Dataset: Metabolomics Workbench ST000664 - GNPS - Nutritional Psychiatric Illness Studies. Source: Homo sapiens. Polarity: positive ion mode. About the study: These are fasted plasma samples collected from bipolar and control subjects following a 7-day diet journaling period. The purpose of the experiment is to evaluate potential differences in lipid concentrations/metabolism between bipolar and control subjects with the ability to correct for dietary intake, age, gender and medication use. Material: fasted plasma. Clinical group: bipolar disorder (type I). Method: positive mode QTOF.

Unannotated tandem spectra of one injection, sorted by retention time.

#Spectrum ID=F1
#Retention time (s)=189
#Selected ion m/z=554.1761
m/z intensité
554.183 22
537.424 8
537.128 4
519.140 10
371.099 100
355.068 76
299.073 2
297.086 2
281.048 23
266.999 28
225.037 4
223.066 25
207.035 8
184.070 6
73.047 3

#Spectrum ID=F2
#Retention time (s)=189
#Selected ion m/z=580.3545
m/z intensité
580.352 18
562.483 5
195.035 100
134.978 4
116.968 11

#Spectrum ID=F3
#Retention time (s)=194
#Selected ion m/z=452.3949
m/z intensité
452.391 100
435.374 26
435.356 13
435.226 5
435.200 1
434.370 8
417.377 12
417.362 4
417.319 10
417.267 2
399.329 14
367.276 22
331.989 2
315.242 2
315.208 2
271.931 2
258.277 3
258.018 1
239.149 40
221.069 3
195.120 4
195.037 2
177.112 3
149.024 8
133.084 16
107.968 6
89.064 3
89.057 2
81.071 1
60.063 2
59.063 8
55.068 1

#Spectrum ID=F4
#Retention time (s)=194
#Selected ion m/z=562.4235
m/z intensité
562.423 100
560.614 2
544.439 2
443.268 3
368.283 6
368.268 2
367.274 4
309.207 2
218.020 18
217.018 56
184.072 3
104.108 6

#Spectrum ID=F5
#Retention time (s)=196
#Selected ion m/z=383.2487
m/z intensité
365.325 2
341.234 14
323.225 100
309.207 2

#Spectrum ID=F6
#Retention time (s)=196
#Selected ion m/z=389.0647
m/z intensité
389.066 7
371.056 25
329.245 13
195.036 100
152.990 2
134.978 4
116.968 28

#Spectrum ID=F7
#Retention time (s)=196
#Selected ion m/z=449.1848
m/z intensité
449.185 100
417.153 8
407.252 2
389.299 1
389.260 22
387.163 3
367.281 57
367.248 1
361.112 3
356.075 1
353.188 2
315.223 5
243.017 31
213.002 4
211.059 2
197.059 2
197.043 2
179.059 3
165.030 5
159.017 4
149.036 3
147.116 2
147.020 9
129.016 4
117.009 9
104.992 5
83.050 5
71.050 1
59.062 3
57.073 3

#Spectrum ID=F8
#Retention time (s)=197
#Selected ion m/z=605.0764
m/z intensité
605.077 13
547.316 13
545.240 2
485.213 4
411.048 100
217.017 90

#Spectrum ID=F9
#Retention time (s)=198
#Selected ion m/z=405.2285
m/z intensité
405.228 100
388.228 5
370.322 7
345.216 15
341.263 4
327.302 6
323.265 2
323.227 23
323.208 3
236.126 2
228.157 7
217.014 3
203.178 4
195.044 3
195.033 4
116.969 6
95.083 1
81.079 2
59.061 3

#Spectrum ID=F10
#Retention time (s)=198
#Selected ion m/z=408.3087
m/z intensité
408.307 61
391.342 7
391.278 4
373.297 4
367.270 7
362.307 17
362.284 2
334.315 5
294.195 4
294.166 7
279.154 3
278.210 11
266.172 29
264.195 3
250.177 100
249.205 11
249.165 4
248.210 2
248.160 3
236.165 4
222.176 2
221.174 80
220.164 12
206.150 10
195.119 5
192.138 5
178.121 12
164.105 12
151.097 2
150.087 6
149.023 7
137.077 2
136.071 3
108.045 4
94.026 11
81.020 16

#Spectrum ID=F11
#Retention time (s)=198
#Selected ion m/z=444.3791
m/z intensité
444.380 100
402.266 6
384.281 3
384.251 10
383.246 3
342.239 7
341.247 3
328.227 5
324.287 2
324.231 41
323.228 16
310.212 15
309.205 6
100.114 5
59.063 79

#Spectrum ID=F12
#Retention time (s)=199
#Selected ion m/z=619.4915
m/z intensité
619.491 100
617.531 1
617.495 1
339.250 11
337.231 1
219.176 1

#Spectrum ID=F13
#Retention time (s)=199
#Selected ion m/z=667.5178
m/z intensité
667.519 100
665.371 1
650.313 3
625.507 1
607.495 24
475.278 1
473.359 1
401.270 1
383.263 3
383.244 9
341.238 8
327.295 1
327.222 4
323.226 36
309.211 22
308.220 1
195.037 1
88.077 1

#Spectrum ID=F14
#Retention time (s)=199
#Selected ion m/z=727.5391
m/z intensité
727.529 8
667.514 100
607.497 15
443.269 20
383.253 7
341.246 2
327.221 3
323.226 16
309.212 15

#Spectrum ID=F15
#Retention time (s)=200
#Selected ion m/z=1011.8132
m/z intensité
1011.812 74
951.793 3
951.708 3
727.542 13
667.517 100
635.482 3
383.251 3
327.238 2
309.213 5

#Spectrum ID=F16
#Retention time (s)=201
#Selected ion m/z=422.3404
m/z intensité
422.341 100
405.357 17
387.328 9
381.263 4
364.347 9
301.968 8
258.005 5
195.036 18
170.026 11
169.027 56
152.997 1
142.027 41
127.113 4
113.000 9

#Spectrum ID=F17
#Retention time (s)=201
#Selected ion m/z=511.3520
m/z intensité
511.347 100
450.998 6
408.989 6
390.988 11
390.961 8
148.903 4
59.065 14

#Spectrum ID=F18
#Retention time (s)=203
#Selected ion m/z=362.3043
m/z intensité
362.305 24
345.300 63
327.288 100
271.252 3
253.254 24
235.239 2
195.034 2
123.118 2
109.104 3
97.105 6
95.088 5
85.103 4
81.072 3
71.088 6
57.070 6

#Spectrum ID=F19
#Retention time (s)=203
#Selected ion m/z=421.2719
m/z intensité
421.267 78
363.327 4
338.976 10
300.988 8
282.016 6
275.011 12
257.035 7
257.007 29
256.964 5
240.978 3
198.958 5
169.027 100
154.934 4
113.000 23
109.104 2
59.063 10

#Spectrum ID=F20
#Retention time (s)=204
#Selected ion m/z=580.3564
m/z intensité
580.352 14
562.480 3
195.035 100
134.977 3
116.967 11

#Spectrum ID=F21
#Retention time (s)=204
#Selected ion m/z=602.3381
m/z intensité
602.345 100
584.401 3
567.164 3
543.266 8
542.358 3
542.300 8
528.531 3
500.232 3
482.241 8
482.211 9
481.202 9
408.310 53
384.183 4
362.317 13
362.300 18
266.173 17
250.177 44
249.162 7
236.160 2
221.199 1
221.176 44
219.173 3
217.017 50
206.152 4
81.021 2

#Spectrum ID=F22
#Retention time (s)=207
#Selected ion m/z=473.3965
m/z intensité
473.391 35
413.283 16
413.262 19
390.977 15
353.260 14
353.235 11
353.213 6
353.017 6
327.313 4
292.998 14
279.094 70
237.085 33
195.034 100
152.987 8
134.975 14
118.982 4
116.968 20
88.092 5
88.080 3
88.074 18
70.065 3

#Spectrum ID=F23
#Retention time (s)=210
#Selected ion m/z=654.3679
m/z intensité
654.365 14
637.340 100
581.269 17
525.212 3
353.188 7

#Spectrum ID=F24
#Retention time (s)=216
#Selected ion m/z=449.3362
m/z intensité
449.341 100
414.304 7
238.955 5
147.017 5
116.968 5
59.063 80

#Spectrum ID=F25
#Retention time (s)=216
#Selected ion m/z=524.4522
m/z intensité
524.455 100
522.753 3
507.417 74
506.396 2
506.373 3
506.345 7
489.463 5
489.427 11
489.405 3
480.380 3
471.420 7
425.302 3
357.344 3
341.309 7
330.334 4
313.302 4
283.191 2
263.232 2
258.106 4
239.147 2
225.251 4
184.074 36
177.113 4
133.086 7
124.999 7
104.105 6
100.112 3
89.062 5
71.089 2
59.063 2

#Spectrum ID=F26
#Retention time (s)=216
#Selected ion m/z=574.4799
m/z intensité
574.476 87
557.456 100
539.452 20
539.418 6
521.448 6
521.420 4
511.420 4
487.389 2
473.400 3
395.292 2
285.221 2
279.243 8
279.228 3
277.215 15
215.179 2
196.049 3
195.134 4
195.035 6
137.130 3
135.118 2
121.102 4
79.054 2

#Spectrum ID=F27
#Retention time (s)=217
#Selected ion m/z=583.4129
m/z intensité
583.417 57
565.394 3
565.082 15
389.066 32
371.054 87
329.013 5
195.035 100
145.101 3
125.095 3
116.967 9

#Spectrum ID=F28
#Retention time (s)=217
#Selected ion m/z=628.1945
m/z intensité
628.197 64
619.869 2
611.177 3
593.208 2
593.185 4
593.159 5
445.142 2
445.126 12
445.105 4
435.382 27
429.091 18
415.271 3
415.257 7
389.121 5
371.101 100
355.073 78
341.019 21
297.091 2
285.007 6
281.074 2
281.053 20
266.998 17
225.047 3
223.077 5
223.065 13
207.031 5
133.083 3

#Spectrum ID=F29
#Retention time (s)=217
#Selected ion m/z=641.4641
m/z intensité
641.473 100
603.440 1
583.442 10
583.404 23
582.382 17
565.082 10
535.166 3
519.192 2
496.977 1
473.344 3
458.426 2
458.393 17
448.413 5
448.386 16
447.386 6
389.066 10
371.049 21
361.230 4
253.087 1
219.176 1
219.164 1
195.044 1
195.032 8
125.092 2
116.970 1
59.062 7

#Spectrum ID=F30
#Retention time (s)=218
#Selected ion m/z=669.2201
m/z intensité
669.212 100
609.310 3
548.964 12
483.849 11
420.867 10
390.984 10
195.036 6
121.110 4
59.062 6

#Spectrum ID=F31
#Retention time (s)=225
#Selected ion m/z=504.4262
m/z intensité
504.419 22
469.348 6
446.378 40
443.988 3
428.364 100
407.346 2
402.266 2
384.245 3
324.225 5
323.223 5
309.046 2
230.151 2
213.114 3
195.035 8
174.133 2
165.093 6
164.082 5
133.089 2
116.968 2
59.062 3

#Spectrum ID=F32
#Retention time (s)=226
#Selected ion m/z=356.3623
m/z intensité
356.361 65
339.348 4
339.317 5
339.229 5
339.164 5
338.354 5
338.326 4
321.307 5
321.285 2
298.333 8
298.308 10
296.297 9
268.008 3
265.167 2
253.146 14
249.207 3
249.186 13
243.113 5
236.981 5
234.019 3
189.930 3
161.098 4
161.087 3
149.038 2
123.119 2
100.112 3
88.077 3
72.050 2
59.063 100

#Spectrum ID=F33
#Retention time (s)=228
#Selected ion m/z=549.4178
m/z intensité
540.922 20
540.902 45
532.445 20
532.405 100
489.282 50
489.238 19
489.223 10
385.362 17
265.165 14
250.993 21
221.142 6
195.039 97
177.114 30
133.092 10
133.086 32
121.100 19
116.971 18
89.063 56
69.073 7

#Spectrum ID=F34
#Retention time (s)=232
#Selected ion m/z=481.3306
m/z intensité
464.374 5
463.327 11
446.392 12
446.367 4
428.353 4
421.282 5
421.268 9
421.099 4
420.996 3
420.974 6
372.113 5
361.026 4
338.978 11
327.287 100
300.981 11
282.050 3
257.008 5
256.993 17
256.960 15
232.134 2
230.936 2
224.070 3
195.038 8
169.027 6
168.075 2
134.089 2
97.103 2
57.070 4

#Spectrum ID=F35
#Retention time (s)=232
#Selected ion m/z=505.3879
m/z intensité
496.887 46
496.875 96
488.287 52
447.381 100
445.002 37
444.979 44
421.985 24
338.930 98
330.986 11
323.003 11
311.125 10
274.965 29
221.136 9
195.042 29
195.033 56
133.084 34
116.970 26
89.060 17
59.065 5
57.075 4

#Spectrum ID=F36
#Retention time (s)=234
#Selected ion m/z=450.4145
m/z intensité
433.413 5
433.390 39
433.372 21
433.210 13
433.172 5
433.156 7
415.391 3
415.351 28
390.087 3
365.118 3
347.342 11
347.316 100
341.071 5
341.053 11
329.300 10
281.063 3
281.055 4
281.044 3
256.020 3
256.006 4
252.982 2
209.052 3
195.037 9
155.069 3
151.096 19
133.085 3
89.060 5
73.050 6
60.067 4
59.063 22
57.077 6

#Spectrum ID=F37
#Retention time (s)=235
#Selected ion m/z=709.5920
m/z intensité
709.594 33
692.582 9
692.561 18
425.312 100
291.213 5
233.178 7
175.136 8
117.093 5
59.052 3

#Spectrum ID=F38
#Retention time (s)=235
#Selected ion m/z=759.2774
m/z intensité
759.272 100
565.088 10
565.062 2
524.274 7
504.094 1
503.101 2
371.057 27
371.039 4
329.005 1
299.186 3
281.044 1
195.035 4
185.077 2
184.088 1
184.073 11
59.062 8

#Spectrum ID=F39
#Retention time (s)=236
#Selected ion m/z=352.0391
m/z intensité
311.003 32
310.967 11
293.027 5
293.010 15
292.993 10
292.033 36
279.099 20
270.286 5
251.004 53
232.983 100
182.875 16
148.907 11
148.886 36
146.867 30
56.903 2

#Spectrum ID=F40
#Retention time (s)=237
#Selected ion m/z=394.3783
m/z intensité
394.380 56
377.336 5
377.263 8
311.013 3
293.007 10
250.994 4
232.982 12
195.124 9
148.886 2
89.061 3
59.063 100
